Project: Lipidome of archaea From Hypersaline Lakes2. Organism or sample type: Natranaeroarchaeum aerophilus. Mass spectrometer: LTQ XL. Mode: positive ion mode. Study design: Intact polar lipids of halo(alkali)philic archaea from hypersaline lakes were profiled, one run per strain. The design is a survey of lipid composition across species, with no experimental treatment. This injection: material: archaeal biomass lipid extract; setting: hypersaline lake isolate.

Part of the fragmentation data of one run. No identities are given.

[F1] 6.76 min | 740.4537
mz=207.0375, h=4; mz=225.0462, h=12; mz=291.1199, h=4; mz=301.1443, h=3; mz=421.0947, h=4; mz=451.2567, h=5; mz=493.2838, h=7; mz=495.0511, h=4; mz=511.1874, h=7; mz=513.1069, h=4; mz=517.0950, h=9; mz=529.1776, h=11; mz=545.2087, h=6; mz=563.1249, h=15; mz=581.1536, h=19; mz=647.2800, h=4; mz=648.2244, h=4; mz=649.2780, h=5; mz=665.3918, h=4; mz=669.3914, h=7; mz=681.1948, h=4; mz=682.2350, h=10; mz=683.2637, h=8; mz=687.3428, h=25; mz=705.2476, h=51; mz=721.1778, h=4; mz=722.1850, h=4; mz=723.2944, h=100

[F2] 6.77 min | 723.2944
mz=225.0661, h=6; mz=493.0641, h=2; mz=495.1432, h=3; mz=511.1244, h=7; mz=513.2657, h=3; mz=521.3148, h=3; mz=537.1296, h=2; mz=541.0858, h=2; mz=549.2114, h=3; mz=563.3405, h=13; mz=567.3552, h=4; mz=581.1888, h=7; mz=669.3643, h=5; mz=687.3155, h=34; mz=703.3549, h=3; mz=705.2048, h=100

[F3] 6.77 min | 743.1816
mz=225.1506, h=15; mz=368.9385, h=6; mz=421.1663, h=4; mz=451.2022, h=5; mz=493.2902, h=7; mz=495.2380, h=5; mz=511.2082, h=9; mz=517.3341, h=5; mz=529.1896, h=11; mz=545.1810, h=5; mz=563.1143, h=12; mz=564.2853, h=7; mz=581.1525, h=21; mz=582.1652, h=12; mz=649.2286, h=5; mz=665.2367, h=5; mz=669.3488, h=5; mz=683.3035, h=11; mz=684.2471, h=4; mz=687.2963, h=23; mz=688.2602, h=14; mz=705.2555, h=46; mz=706.2047, h=23; mz=707.3419, h=4; mz=723.2330, h=100; mz=724.2309, h=53; mz=725.2847, h=9; mz=741.3051, h=7

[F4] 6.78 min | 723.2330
mz=183.0568, h=3; mz=211.0267, h=3; mz=225.2527, h=3; mz=270.9169, h=3; mz=275.1488, h=3; mz=291.1463, h=3; mz=300.8654, h=4; mz=341.1750, h=3; mz=369.2454, h=5; mz=493.2147, h=5; mz=495.2541, h=6; mz=497.3375, h=4; mz=511.2039, h=11; mz=513.1617, h=3; mz=539.1638, h=5; mz=541.3022, h=5; mz=549.3109, h=4; mz=563.2789, h=16; mz=564.2903, h=6; mz=567.2465, h=3; mz=568.1912, h=3; mz=581.2109, h=14; mz=582.2119, h=3; mz=669.3171, h=5; mz=687.2190, h=31; mz=688.3056, h=18; mz=705.1658, h=100; mz=706.3042, h=49

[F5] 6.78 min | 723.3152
mz=207.0913, h=4; mz=225.0230, h=6; mz=291.0205, h=3; mz=431.0423, h=3; mz=489.1905, h=3; mz=493.2534, h=6; mz=511.1720, h=14; mz=512.1244, h=3; mz=545.1921, h=5; mz=549.0931, h=5; mz=563.1371, h=18; mz=564.2797, h=4; mz=565.2940, h=4; mz=567.1624, h=4; mz=581.2014, h=9; mz=582.5890, h=3; mz=583.2701, h=4; mz=591.0817, h=3; mz=629.3626, h=4; mz=631.1423, h=4; mz=647.3304, h=7; mz=665.2613, h=13; mz=669.2808, h=5; mz=687.2021, h=33; mz=688.2587, h=11; mz=703.1409, h=6; mz=705.2083, h=100; mz=706.1885, h=33

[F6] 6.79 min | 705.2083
mz=171.0945, h=3; mz=224.9991, h=4; mz=397.0581, h=4; mz=421.1879, h=3; mz=425.0963, h=3; mz=493.2318, h=7; mz=495.1774, h=3; mz=497.2451, h=3; mz=521.5302, h=3; mz=535.3798, h=4; mz=539.3052, h=5; mz=545.2704, h=8; mz=547.1455, h=8; mz=549.1765, h=8; mz=550.4173, h=5; mz=563.1972, h=12; mz=564.3221, h=3; mz=565.2630, h=8; mz=567.2940, h=3; mz=581.3558, h=4; mz=613.2301, h=5; mz=631.3531, h=5; mz=647.3594, h=3; mz=669.3014, h=13; mz=685.2062, h=5; mz=687.2668, h=100; mz=688.3052, h=37; mz=703.3420, h=5

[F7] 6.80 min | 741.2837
mz=207.0695, h=5; mz=225.0889, h=12; mz=369.1003, h=4; mz=421.1241, h=4; mz=447.0613, h=4; mz=451.1827, h=6; mz=493.2229, h=6; mz=511.1359, h=8; mz=517.3441, h=7; mz=529.1671, h=8; mz=545.1340, h=6; mz=563.1337, h=11; mz=581.0695, h=21; mz=624.1790, h=4; mz=647.4055, h=4; mz=648.2855, h=4; mz=649.2177, h=6; mz=664.1526, h=4; mz=665.2491, h=5; mz=669.1735, h=5; mz=682.2863, h=8; mz=683.3519, h=10; mz=687.2684, h=27; mz=688.3434, h=4; mz=705.2322, h=46; mz=706.1852, h=6; mz=723.1743, h=100; mz=724.2944, h=17

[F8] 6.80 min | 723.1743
mz=225.1582, h=3; mz=301.0950, h=2; mz=343.1082, h=3; mz=429.1992, h=2; mz=493.2008, h=7; mz=511.2970, h=10; mz=513.1537, h=4; mz=531.1630, h=2; mz=539.1868, h=3; mz=545.1614, h=4; mz=549.1401, h=5; mz=563.1129, h=16; mz=564.1561, h=2; mz=567.2263, h=4; mz=581.1154, h=8; mz=665.3249, h=2; mz=669.4898, h=6; mz=687.2761, h=34; mz=688.3185, h=6; mz=704.6625, h=12; mz=705.3109, h=100; mz=706.3807, h=11; mz=721.3801, h=2

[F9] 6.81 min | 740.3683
mz=207.1283, h=3; mz=225.1527, h=12; mz=291.1426, h=3; mz=369.1479, h=6; mz=421.1930, h=4; mz=447.1124, h=3; mz=451.3793, h=4; mz=493.3518, h=6; mz=495.1235, h=3; mz=511.2338, h=7; mz=513.1652, h=3; mz=517.1453, h=6; mz=529.3210, h=9; mz=545.2311, h=5; mz=549.1505, h=4; mz=563.2142, h=12; mz=581.1650, h=18; mz=635.2033, h=3; mz=649.2263, h=4; mz=665.3336, h=3; mz=669.3820, h=5; mz=681.2756, h=3; mz=682.2153, h=5; mz=683.2483, h=6; mz=687.2490, h=27; mz=705.2526, h=46; mz=721.1736, h=5; mz=723.1978, h=100

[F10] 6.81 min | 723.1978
mz=207.0852, h=4; mz=221.0309, h=2; mz=225.1854, h=3; mz=325.3186, h=2; mz=381.0814, h=2; mz=407.1689, h=2; mz=417.1204, h=2; mz=421.2154, h=2; mz=425.3615, h=3; mz=485.2215, h=2; mz=493.1674, h=6; mz=495.0724, h=3; mz=511.3352, h=5; mz=513.2230, h=3; mz=545.1702, h=3; mz=549.2911, h=4; mz=563.2338, h=16; mz=567.2629, h=3; mz=581.2303, h=11; mz=599.0594, h=2; mz=665.3801, h=3; mz=669.2327, h=6; mz=686.5235, h=3; mz=687.3166, h=40; mz=703.3223, h=7; mz=704.5737, h=11; mz=705.3461, h=100; mz=721.2996, h=6

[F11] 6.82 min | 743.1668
mz=207.1577, h=5; mz=225.0310, h=16; mz=368.9887, h=5; mz=451.2701, h=6; mz=493.2668, h=5; mz=495.1695, h=4; mz=511.2180, h=7; mz=517.2936, h=8; mz=529.1647, h=9; mz=545.2718, h=6; mz=563.2090, h=14; mz=564.1848, h=4; mz=581.1569, h=18; mz=582.2282, h=7; mz=649.2361, h=4; mz=665.1959, h=4; mz=669.3237, h=5; mz=683.2231, h=11; mz=684.1453, h=4; mz=687.2607, h=25; mz=688.2170, h=11; mz=705.2729, h=45; mz=706.2062, h=21; mz=707.3011, h=5; mz=723.3263, h=100; mz=724.2237, h=42; mz=725.1716, h=9; mz=741.3261, h=8

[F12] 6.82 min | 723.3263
mz=209.0728, h=2; mz=221.0195, h=2; mz=223.0169, h=3; mz=225.1050, h=4; mz=233.1372, h=2; mz=437.1348, h=2; mz=477.0568, h=2; mz=493.2215, h=3; mz=495.1606, h=2; mz=511.1823, h=7; mz=513.1589, h=2; mz=539.2452, h=3; mz=541.2490, h=2; mz=545.1397, h=6; mz=546.1765, h=2; mz=549.1568, h=6; mz=563.2021, h=12; mz=564.1645, h=7; mz=567.2860, h=3; mz=581.1989, h=8; mz=582.4246, h=3; mz=631.4325, h=3; mz=669.2551, h=8; mz=687.1956, h=35; mz=688.2156, h=18; mz=705.2303, h=100; mz=706.2332, h=53; mz=707.2203, h=3

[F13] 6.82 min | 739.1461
mz=211.1328, h=6; mz=225.1175, h=8; mz=303.2026, h=7; mz=383.3019, h=8; mz=384.3054, h=7; mz=449.0684, h=9; mz=469.2918, h=8; mz=511.1998, h=9; mz=521.1226, h=8; mz=527.2112, h=10; mz=561.3960, h=9; mz=579.3347, h=21; mz=597.3330, h=13; mz=645.1243, h=15; mz=646.2063, h=9; mz=662.3865, h=7; mz=679.3381, h=16; mz=680.2897, h=13; mz=681.1688, h=32; mz=685.2896, h=9; mz=703.0550, h=29; mz=705.3428, h=14; mz=719.3260, h=20; mz=720.3424, h=17; mz=721.2999, h=100; mz=722.3627, h=8; mz=723.3565, h=23; mz=737.3043, h=12

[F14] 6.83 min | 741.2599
mz=225.0919, h=17; mz=369.0723, h=7; mz=437.1910, h=5; mz=451.2207, h=7; mz=493.2751, h=7; mz=511.2707, h=9; mz=513.1169, h=5; mz=517.2673, h=7; mz=529.2662, h=9; mz=545.1915, h=8; mz=563.1569, h=16; mz=581.0753, h=26; mz=624.1649, h=6; mz=648.2137, h=5; mz=649.2444, h=6; mz=664.1559, h=5; mz=665.2818, h=7; mz=669.3193, h=8; mz=682.1705, h=12; mz=683.1890, h=11; mz=687.2642, h=34; mz=688.3051, h=7; mz=705.2264, h=60; mz=706.3563, h=12; mz=721.2509, h=5; mz=722.6301, h=13; mz=723.3073, h=100; mz=724.2187, h=26

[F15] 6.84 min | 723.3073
mz=225.1412, h=2; mz=493.2739, h=4; mz=511.1754, h=8; mz=512.6005, h=2; mz=513.3039, h=2; mz=539.1374, h=2; mz=545.1071, h=4; mz=549.1217, h=4; mz=563.1330, h=10; mz=567.2875, h=3; mz=581.0851, h=8; mz=631.1451, h=2; mz=647.3301, h=2; mz=669.4234, h=6; mz=687.2800, h=33; mz=705.2570, h=100; mz=706.3195, h=10; mz=721.2298, h=2

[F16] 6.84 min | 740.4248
mz=207.0093, h=4; mz=223.1817, h=3; mz=225.0268, h=11; mz=291.0842, h=3; mz=301.1816, h=3; mz=369.0834, h=4; mz=421.1089, h=3; mz=451.3100, h=5; mz=493.1352, h=7; mz=495.1358, h=4; mz=511.2473, h=7; mz=513.1114, h=4; mz=517.1600, h=6; mz=529.1774, h=8; mz=545.1483, h=6; mz=549.0620, h=4; mz=563.1503, h=11; mz=581.2845, h=16; mz=635.2834, h=4; mz=647.2895, h=3; mz=649.1268, h=5; mz=669.3238, h=6; mz=682.0403, h=5; mz=683.1868, h=7; mz=687.2473, h=26; mz=705.2725, h=43; mz=721.2907, h=5; mz=723.2400, h=100

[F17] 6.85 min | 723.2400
mz=224.9218, h=3; mz=287.0620, h=3; mz=493.2026, h=3; mz=495.3122, h=3; mz=511.1629, h=10; mz=513.2352, h=3; mz=545.1596, h=6; mz=549.1351, h=4; mz=563.3281, h=11; mz=581.2508, h=8; mz=631.3391, h=3; mz=665.2925, h=3; mz=669.3334, h=6; mz=687.1912, h=36; mz=703.2380, h=6; mz=705.1627, h=100

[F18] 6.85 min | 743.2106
mz=225.0502, h=17; mz=421.1755, h=5; mz=447.0463, h=5; mz=451.2386, h=6; mz=493.2802, h=6; mz=511.1730, h=7; mz=513.2431, h=6; mz=517.1912, h=9; mz=529.2374, h=11; mz=530.2303, h=5; mz=545.2184, h=7; mz=563.0663, h=14; mz=564.2341, h=6; mz=581.1024, h=23; mz=582.2258, h=15; mz=649.2204, h=7; mz=669.2588, h=7; mz=670.3392, h=5; mz=683.3444, h=11; mz=687.3074, h=22; mz=688.1940, h=17; mz=705.2109, h=52; mz=706.1798, h=31; mz=707.3273, h=6; mz=723.2028, h=100; mz=724.1940, h=64; mz=725.2957, h=14; mz=741.2805, h=14

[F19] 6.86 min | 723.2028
mz=207.2284, h=3; mz=225.0761, h=3; mz=339.2982, h=2; mz=365.2628, h=3; mz=429.2372, h=2; mz=433.0559, h=3; mz=493.2735, h=4; mz=495.3144, h=3; mz=511.1831, h=6; mz=512.1793, h=4; mz=523.3457, h=3; mz=539.0165, h=3; mz=541.1377, h=3; mz=545.2438, h=5; mz=549.1971, h=4; mz=550.1459, h=3; mz=563.3008, h=13; mz=564.2469, h=5; mz=567.2957, h=6; mz=581.2067, h=11; mz=582.1719, h=3; mz=631.0936, h=3; mz=649.3911, h=3; mz=669.1179, h=4; mz=687.2397, h=41; mz=688.3408, h=15; mz=705.1965, h=100; mz=706.2950, h=63

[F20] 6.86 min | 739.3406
mz=225.1600, h=9; mz=384.0471, h=7; mz=449.2877, h=8; mz=509.2022, h=6; mz=511.2667, h=8; mz=513.1487, h=9; mz=537.2556, h=6; mz=561.0417, h=7; mz=579.2617, h=12; mz=581.0641, h=11; mz=596.2562, h=7; mz=597.2275, h=8; mz=645.1057, h=11; mz=646.2813, h=6; mz=647.2931, h=6; mz=663.1740, h=14; mz=679.3198, h=10; mz=680.3106, h=17; mz=681.1439, h=16; mz=685.1194, h=13; mz=687.2915, h=14; mz=703.3434, h=18; mz=705.4378, h=40; mz=720.1827, h=17; mz=721.2062, h=69; mz=722.5477, h=20; mz=723.4034, h=100; mz=737.2961, h=10

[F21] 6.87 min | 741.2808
mz=207.0923, h=5; mz=225.0889, h=14; mz=287.1360, h=4; mz=369.0468, h=4; mz=421.1644, h=5; mz=451.2314, h=6; mz=493.1572, h=7; mz=495.2385, h=5; mz=511.2867, h=7; mz=517.2672, h=7; mz=529.1589, h=10; mz=545.2325, h=6; mz=563.1318, h=11; mz=581.1285, h=19; mz=647.2526, h=4; mz=648.1658, h=4; mz=649.2615, h=7; mz=664.3533, h=4; mz=665.1808, h=4; mz=669.1809, h=7; mz=682.2366, h=8; mz=683.2029, h=11; mz=687.2282, h=23; mz=688.2666, h=4; mz=705.2036, h=49; mz=706.3411, h=7; mz=723.2024, h=100; mz=724.2764, h=15

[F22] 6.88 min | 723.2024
mz=209.1964, h=2; mz=225.1547, h=2; mz=281.1474, h=3; mz=299.1879, h=2; mz=355.1603, h=2; mz=369.1979, h=2; mz=421.3321, h=2; mz=467.0329, h=3; mz=477.0963, h=2; mz=489.2530, h=3; mz=492.5574, h=2; mz=495.2124, h=3; mz=509.0823, h=2; mz=511.0744, h=4; mz=545.2705, h=5; mz=549.4495, h=3; mz=557.3891, h=2; mz=563.2663, h=7; mz=565.0106, h=2; mz=567.3893, h=6; mz=581.3375, h=13; mz=631.2566, h=2; mz=665.1125, h=2; mz=669.1428, h=5; mz=687.2199, h=33; mz=688.4338, h=7; mz=705.1528, h=100; mz=706.2763, h=27

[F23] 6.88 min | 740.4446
mz=207.0737, h=4; mz=222.9267, h=3; mz=225.1166, h=10; mz=291.0371, h=3; mz=369.0023, h=3; mz=447.1349, h=3; mz=451.1045, h=5; mz=493.1830, h=6; mz=495.1591, h=4; mz=511.1584, h=7; mz=513.2170, h=4; mz=517.2587, h=8; mz=529.2653, h=8; mz=545.0778, h=5; mz=563.0701, h=13; mz=567.0762, h=3; mz=581.1194, h=16; mz=624.2189, h=3; mz=648.1008, h=4; mz=649.2031, h=4; mz=669.3220, h=6; mz=681.2827, h=5; mz=682.2714, h=9; mz=683.2446, h=5; mz=687.2106, h=25; mz=705.2380, h=44; mz=721.1356, h=6; mz=723.1392, h=100

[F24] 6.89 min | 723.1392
mz=225.0229, h=3; mz=303.0935, h=2; mz=493.1634, h=4; mz=495.0036, h=3; mz=511.2308, h=9; mz=521.2797, h=2; mz=529.2631, h=2; mz=545.2593, h=7; mz=549.2122, h=4; mz=563.1206, h=10; mz=567.1036, h=4; mz=581.1598, h=10; mz=631.2221, h=3; mz=648.7894, h=3; mz=665.4176, h=3; mz=669.3650, h=9; mz=687.2996, h=43; mz=703.2557, h=6; mz=704.6429, h=19; mz=705.2993, h=100; mz=721.3690, h=4

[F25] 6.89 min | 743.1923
mz=224.9692, h=17; mz=291.1987, h=5; mz=369.1464, h=6; mz=451.2626, h=6; mz=493.0949, h=7; mz=494.2670, h=5; mz=511.2475, h=8; mz=512.3072, h=6; mz=517.2064, h=7; mz=529.2158, h=9; mz=545.2575, h=7; mz=563.2080, h=11; mz=564.1938, h=8; mz=581.1939, h=21; mz=582.1603, h=13; mz=649.2258, h=5; mz=669.3073, h=6; mz=683.0530, h=9; mz=684.2559, h=7; mz=687.2053, h=22; mz=688.3745, h=20; mz=705.2428, h=43; mz=706.2711, h=28; mz=707.3225, h=6; mz=723.2499, h=100; mz=724.2951, h=60; mz=725.3257, h=17; mz=741.3224, h=9

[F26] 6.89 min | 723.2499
mz=167.0263, h=2; mz=207.0446, h=4; mz=225.1934, h=3; mz=286.9965, h=4; mz=367.1574, h=2; mz=447.1848, h=2; mz=493.2425, h=3; mz=511.2657, h=10; mz=512.2745, h=3; mz=521.1381, h=2; mz=539.1847, h=3; mz=545.2401, h=3; mz=549.1404, h=4; mz=563.1053, h=10; mz=564.2632, h=6; mz=567.0735, h=6; mz=581.1972, h=10; mz=582.2212, h=2; mz=631.2415, h=3; mz=649.0660, h=3; mz=669.1907, h=4; mz=687.2582, h=29; mz=688.3715, h=12; mz=705.3012, h=100; mz=706.1857, h=44; mz=707.3697, h=2

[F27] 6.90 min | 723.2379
mz=182.9593, h=4; mz=206.9797, h=4; mz=209.0879, h=6; mz=225.0300, h=6; mz=368.2023, h=5; mz=431.0244, h=4; mz=491.2778, h=4; mz=493.2346, h=7; mz=494.9996, h=4; mz=511.1667, h=14; mz=539.2307, h=4; mz=545.2185, h=5; mz=549.1111, h=5; mz=563.1382, h=18; mz=564.1972, h=4; mz=565.1566, h=5; mz=567.3146, h=4; mz=581.2125, h=10; mz=631.2206, h=4; mz=647.3661, h=7; mz=665.2501, h=14; mz=669.2003, h=5; mz=687.2155, h=41; mz=688.1734, h=12; mz=703.2057, h=7; mz=704.6072, h=17; mz=705.2253, h=100; mz=706.1760, h=34

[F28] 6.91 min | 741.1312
mz=207.1520, h=5; mz=208.9981, h=5; mz=225.0708, h=18; mz=369.0712, h=5; mz=421.2518, h=5; mz=451.3279, h=6; mz=493.2603, h=6; mz=495.1700, h=6; mz=511.2037, h=7; mz=517.1603, h=7; mz=529.1697, h=9; mz=545.2007, h=9; mz=549.1805, h=5; mz=563.2607, h=16; mz=581.1110, h=25; mz=649.1887, h=7; mz=665.2822, h=6; mz=669.3329, h=7; mz=682.2518, h=12; mz=683.1419, h=12; mz=687.2155, h=29; mz=688.3049, h=5; mz=705.1508, h=56; mz=706.2081, h=8; mz=721.3345, h=6; mz=722.5422, h=10; mz=723.1914, h=100; mz=724.2917, h=19

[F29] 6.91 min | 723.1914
mz=223.0856, h=2; mz=225.0892, h=3; mz=299.1679, h=3; mz=368.7406, h=2; mz=425.1233, h=2; mz=493.1678, h=2; mz=495.2227, h=2; mz=511.1549, h=10; mz=531.2117, h=3; mz=545.2426, h=4; mz=549.1665, h=8; mz=563.2062, h=15; mz=564.2707, h=2; mz=567.1133, h=4; mz=581.2880, h=8; mz=585.2222, h=2; mz=665.0941, h=5; mz=669.2808, h=3; mz=687.2805, h=37; mz=688.2222, h=5; mz=703.3306, h=5; mz=705.1937, h=100; mz=706.2993, h=9; mz=721.3758, h=3

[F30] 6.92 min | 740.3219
mz=207.1249, h=3; mz=225.1085, h=10; mz=291.0468, h=3; mz=354.9770, h=3; mz=369.2786, h=4; mz=384.1576, h=3; mz=451.3321, h=6; mz=493.2993, h=6; mz=511.2047, h=7; mz=513.1608, h=4; mz=517.3279, h=7; mz=529.2731, h=9; mz=543.2493, h=4; mz=545.1882, h=6; mz=549.2131, h=5; mz=563.1516, h=13; mz=567.2081, h=3; mz=581.0342, h=22; mz=635.1796, h=4; mz=649.2267, h=3; mz=669.3405, h=6; mz=681.1216, h=3; mz=682.2292, h=5; mz=683.3120, h=4; mz=687.2415, h=24; mz=705.2634, h=48; mz=721.2273, h=7; mz=723.1808, h=100
